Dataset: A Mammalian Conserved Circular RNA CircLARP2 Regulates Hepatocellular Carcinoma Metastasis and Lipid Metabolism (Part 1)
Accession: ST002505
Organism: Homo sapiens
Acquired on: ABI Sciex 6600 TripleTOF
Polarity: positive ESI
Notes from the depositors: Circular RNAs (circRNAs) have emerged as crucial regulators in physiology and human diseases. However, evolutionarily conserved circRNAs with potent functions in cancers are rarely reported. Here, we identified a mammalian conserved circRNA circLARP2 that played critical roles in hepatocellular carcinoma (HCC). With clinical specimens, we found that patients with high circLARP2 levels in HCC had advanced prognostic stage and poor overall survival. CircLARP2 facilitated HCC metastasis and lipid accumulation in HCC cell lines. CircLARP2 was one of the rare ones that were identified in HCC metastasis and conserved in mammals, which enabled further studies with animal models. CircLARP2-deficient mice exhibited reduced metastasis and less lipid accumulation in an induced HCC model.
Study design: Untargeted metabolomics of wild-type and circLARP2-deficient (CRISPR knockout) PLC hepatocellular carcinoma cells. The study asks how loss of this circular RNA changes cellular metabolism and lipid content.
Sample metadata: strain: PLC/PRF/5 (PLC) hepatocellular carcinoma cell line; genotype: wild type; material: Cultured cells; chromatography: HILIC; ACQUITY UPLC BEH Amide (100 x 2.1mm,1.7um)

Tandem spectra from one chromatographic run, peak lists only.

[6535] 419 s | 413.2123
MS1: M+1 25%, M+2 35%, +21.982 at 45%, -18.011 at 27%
(84.076, 500); (110.072, 999); (136.058, 500); (214.009, 500); (221.105, 500)
(249.079, 500); (249.095, 500); (249.108, 500); (267.093, 500); (267.119, 500)
(284.166, 500); (377.192, 500); (395.195, 500); (413.210, 500)

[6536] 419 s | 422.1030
(97.030, 999); (138.051, 250)

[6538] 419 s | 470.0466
(127.084, 500); (136.061, 999); (136.069, 999); (213.126, 500); (271.030, 500)
(315.002, 500)

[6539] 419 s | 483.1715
(104.107, 999); (133.089, 999); (424.099, 999)

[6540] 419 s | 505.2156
(505.219, 999); (505.273, 333)

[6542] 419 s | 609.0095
(350.996, 500); (448.973, 999); (448.985, 500)

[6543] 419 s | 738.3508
(200.044, 500); (643.310, 500); (738.345, 999)

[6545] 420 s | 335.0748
(87.057, 333); (98.988, 999); (173.012, 333)

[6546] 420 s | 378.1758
(84.083, 999); (130.088, 500); (134.093, 500); (223.116, 999); (249.075, 500)
(333.130, 500)

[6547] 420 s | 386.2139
(134.031, 500); (136.056, 500); (175.120, 999); (220.062, 500); (255.159, 500)
(293.129, 500); (369.181, 999); (386.218, 999)

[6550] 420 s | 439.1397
(70.067, 333); (213.122, 333); (277.090, 333); (439.145, 999)

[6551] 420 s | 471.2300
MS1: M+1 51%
(197.093, 500); (327.120, 500); (351.131, 500); (356.146, 500); (396.202, 500)
(414.194, 999)
